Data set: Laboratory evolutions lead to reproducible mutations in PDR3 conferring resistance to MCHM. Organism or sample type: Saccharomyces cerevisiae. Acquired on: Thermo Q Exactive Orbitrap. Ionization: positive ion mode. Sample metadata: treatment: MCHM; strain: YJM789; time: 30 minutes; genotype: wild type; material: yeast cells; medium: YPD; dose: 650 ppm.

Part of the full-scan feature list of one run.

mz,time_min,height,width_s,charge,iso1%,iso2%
230.118,0.71,1.3e5,4,-,-,-
387.199,0.71,8.1e4,14,-,-,-
130.087,0.72,1.1e6,4,-,-,-
138.092,0.72,4.5e5,13,-,-,-
219.113,0.72,3.4e5,4,-,-,-
59.074,0.72,3.4e5,4,-,-,-
129.139,0.72,2.7e5,6,-,-,-
136.076,0.72,2.4e5,6,-,-,-
406.389,0.72,2.0e5,5,-,-,-
354.276,0.72,1.7e5,3,-,-,-
375.345,0.72,9.9e4,23,-,-,-
259.116,0.72,9.8e4,14,-,-,-
496.276,0.72,9.4e4,11,-,-,-
421.233,0.72,9.1e4,14,-,-,-
85.029,0.73,1.0e6,5,-,-,-
331.209,0.73,5.2e5,57,-,-,-
205.121,0.73,4.5e5,6,-,-,-
413.324,0.73,4.3e5,55,1,25,-
71.086,0.73,2.5e5,5,-,-,-
145.050,0.73,1.9e5,4,-,-,-
176.093,0.73,1.5e5,3,-,-,-
373.220,0.73,1.2e5,37,-,-,-
341.267,0.75,2.0e6,51,1,21,-
226.105,0.75,1.5e6,5,1,9,-
58.066,0.75,1.2e6,6,-,-,-
195.113,0.75,1.2e6,6,1,9,-
369.298,0.75,7.3e5,56,1,20,-
190.083,0.75,3.0e5,6,-,-,-
138.043,0.75,2.7e5,5,-,-,-
229.141,0.75,2.3e5,43,-,-,-
175.002,0.75,2.0e5,5,-,-,-
51.031,0.75,1.8e5,5,-,-,-
212.065,0.75,1.6e5,6,-,-,-
318.280,0.75,1.3e5,41,-,-,-
399.308,0.75,1.2e5,41,-,-,-
156.139,0.75,1.2e5,21,-,-,-
270.316,0.75,1.1e5,33,-,-,-
69.046,0.75,9.6e4,10,-,-,-
421.317,0.75,8.6e4,8,-,-,-
357.261,0.75,8.1e4,10,-,-,-
217.105,0.76,1.4e6,55,-,-,-
385.293,0.76,1.0e6,55,-,-,-
261.131,0.76,8.3e5,59,-,-,-
273.167,0.76,8.3e5,55,-,-,-
204.110,0.76,3.6e5,6,-,-,-
179.118,0.76,2.2e5,14,-,-,-
181.010,0.76,2.2e5,4,-,-,-
147.077,0.76,1.9e5,6,-,-,-
200.055,0.76,1.4e5,4,-,-,-
189.087,0.76,1.3e5,4,-,-,-
355.282,0.76,1.2e5,30,-,-,-
311.220,0.76,1.2e5,41,-,-,-
503.283,0.76,1.1e5,14,-,-,-
301.163,0.76,8.9e4,11,-,-,-
306.161,0.76,7.8e4,6,-,-,-
586.380,0.76,6.8e4,6,-,-,-
183.092,0.77,1.7e6,6,1,15,-
330.166,0.77,1.3e6,10,1,17,-
180.102,0.77,5.6e5,9,-,-,-
97.077,0.77,4.5e5,6,-,-,-
374.130,0.77,3.1e5,11,-,-,-
113.108,0.77,2.7e5,10,-,-,-
101.108,0.77,2.0e5,5,-,-,-
315.178,0.77,1.5e5,53,-,-,-
326.378,0.77,1.4e5,67,-,-,-
430.322,0.77,1.3e5,31,-,-,-
177.102,0.77,1.3e5,9,-,-,-
271.152,0.77,1.3e5,47,-,-,-
501.376,0.77,1.2e5,41,-,-,-
409.220,0.77,8.7e4,14,-,-,-
333.152,0.77,6.9e4,9,-,-,-
118.066,0.79,1.1e6,4,-,-,-
163.123,0.79,5.2e5,5,-,-,-
440.374,0.79,4.1e5,5,-,-,-
139.087,0.79,3.9e5,6,-,-,-
352.148,0.79,3.6e5,10,-,-,-
388.263,0.79,3.6e5,3,-,-,-
77.039,0.79,2.0e5,4,-,-,-
427.303,0.79,1.3e5,62,-,-,-
397.208,0.79,1.1e5,6,-,-,-
287.147,0.79,1.1e5,17,-,-,-
197.129,0.80,1.2e6,7,1,12,-
173.202,0.80,6.7e5,6,-,-,-
129.103,0.80,6.7e5,5,-,-,-
128.107,0.80,5.2e5,6,-,-,-
536.302,0.80,3.6e5,5,1,47,-
103.055,0.80,3.3e5,4,-,-,-
123.094,0.80,2.9e5,4,-,-,-
191.066,0.80,2.6e5,7,-,-,-
221.129,0.80,2.3e5,6,-,-,-
225.160,0.80,2.0e5,6,-,-,-
484.400,0.80,1.2e5,3,-,-,-
289.126,0.80,1.2e5,50,-,-,-
75.094,0.80,9.4e4,17,-,-,-
376.358,0.80,7.1e4,5,-,-,-
72.082,0.81,1.1e6,6,-,-,-
231.098,0.81,6.0e5,6,-,-,-
215.126,0.81,4.5e5,51,-,-,-
181.145,0.81,4.3e5,5,-,-,-
148.043,0.81,3.2e5,5,-,-,-
221.059,0.81,2.7e5,6,-,-,-
57.071,0.81,2.4e5,4,-,-,-
275.062,0.81,2.3e5,6,-,-,-
280.166,0.81,2.2e5,4,-,-,-
216.102,0.81,1.7e5,3,-,-,-
192.102,0.81,1.4e5,4,-,-,-
101.116,0.81,1.4e5,43,-,-,-
233.129,0.81,1.4e5,6,-,-,-
245.100,0.81,1.2e5,28,-,-,-
408.260,0.81,1.1e5,12,-,-,-
329.230,0.81,9.2e4,34,-,-,-
106.050,0.81,8.1e4,3,-,-,-
314.342,0.81,7.5e4,8,-,-,-
450.379,0.81,7.2e4,10,-,-,-
124.076,0.83,1.2e6,6,-,-,-
181.097,0.83,3.7e5,6,-,-,-
141.102,0.83,3.4e5,7,-,-,-
192.160,0.83,2.1e5,5,-,-,-
149.056,0.83,1.7e5,6,-,-,-
443.298,0.83,1.2e5,55,-,-,-
274.171,0.83,1.1e5,37,-,-,-
443.225,0.83,1.1e5,4,-,-,-
362.217,0.83,1.1e5,11,-,-,-
367.173,0.83,1.0e5,15,-,-,-
329.194,0.83,7.8e4,20,-,-,-
441.210,0.83,7.6e4,7,-,-,-
283.167,0.83,7.5e4,9,-,-,-
169.086,0.83,7.4e4,10,-,-,-
99.092,0.84,1.4e6,5,-,-,-
109.077,0.84,3.8e5,5,-,-,-
265.098,0.84,2.2e5,4,-,-,-
207.113,0.84,1.9e5,6,-,-,-
208.155,0.84,1.5e5,6,-,-,-
313.162,0.84,1.1e5,39,-,-,-
132.004,0.84,9.3e4,13,-,-,-
274.873,0.84,6.8e4,6,-,-,-
166.087,0.85,1.9e6,6,1,11,-
229.155,0.85,9.7e5,6,1,10,-
133.076,0.85,5.1e5,5,-,-,-
124.087,0.85,4.4e5,8,-,-,-
148.994,0.85,2.7e5,26,-,-,-
195.161,0.85,1.2e5,4,-,-,-
351.178,0.85,9.4e4,27,-,-,-
581.257,0.85,9.3e4,14,-,-,-
680.481,0.85,8.7e4,10,-,-,-
392.228,0.85,8.2e4,13,-,-,-
367.210,0.85,8.1e4,9,-,-,-
144.102,0.87,8.2e5,14,-,-,-
241.155,0.87,7.7e5,8,1,13,-
107.967,0.87,4.3e5,26,-,-,-
383.193,0.87,2.2e5,6,-,-,-
389.251,0.87,1.7e5,55,-,-,-
311.147,0.87,1.5e5,43,-,-,-
383.277,0.87,1.5e5,63,-,-,-
218.108,0.87,1.4e5,52,-,-,-
369.189,0.87,1.4e5,50,-,-,-
171.113,0.87,1.2e5,12,-,-,-
405.174,0.87,1.1e5,9,-,-,-
383.204,0.87,9.0e4,14,-,-,-
341.158,0.87,8.4e4,10,-,-,-
416.215,0.87,8.2e4,6,-,-,-
466.302,0.87,8.1e4,10,-,-,-
106.069,0.88,1.1e6,4,-,-,-
460.270,0.88,7.3e5,13,-,-,-
289.154,0.88,1.6e5,22,-,-,-
215.139,0.88,1.5e5,15,-,-,-
227.139,0.88,1.1e5,5,-,-,-
165.926,0.88,1.0e5,6,-,-,-
471.221,0.88,9.1e4,12,-,-,-
224.128,0.88,8.5e4,4,-,-,-
69.046,0.88,7.9e4,12,-,-,-
446.275,0.88,7.6e4,6,-,-,-
325.163,0.88,7.6e4,10,-,-,-
144.081,0.89,6.9e5,5,-,-,-
161.108,0.89,4.5e5,5,-,-,-
164.093,0.89,3.5e5,4,-,-,-
89.043,0.89,3.2e5,4,-,-,-
125.071,0.89,1.5e5,10,-,-,-
323.147,0.89,9.7e4,12,-,-,-
401.141,0.89,9.4e4,6,-,-,-
406.244,0.89,9.1e4,10,-,-,-
126.103,0.89,8.9e4,10,-,-,-
378.249,0.89,7.5e4,8,-,-,-
395.204,0.89,7.4e4,5,-,-,-
357.177,0.91,6.1e5,9,1,15,-
85.077,0.91,5.1e5,10,-,-,-
174.124,0.91,4.8e5,5,-,-,-
100.088,0.91,4.0e5,5,-,-,-
379.159,0.91,3.0e5,10,-,-,-
302.306,0.91,2.8e5,6,-,-,-
231.113,0.91,2.2e5,5,-,-,-
295.152,0.91,2.0e5,40,-,-,-
239.225,0.91,1.3e5,22,-,-,-
155.107,0.91,9.0e4,14,-,-,-
348.238,0.91,8.8e4,12,-,-,-
116.144,0.91,8.7e4,9,-,-,-
426.270,0.91,7.4e4,6,-,-,-
663.454,0.91,7.0e4,5,-,-,-
258.109,0.92,2.3e5,9,-,-,-
228.098,0.92,1.4e5,3,-,-,-
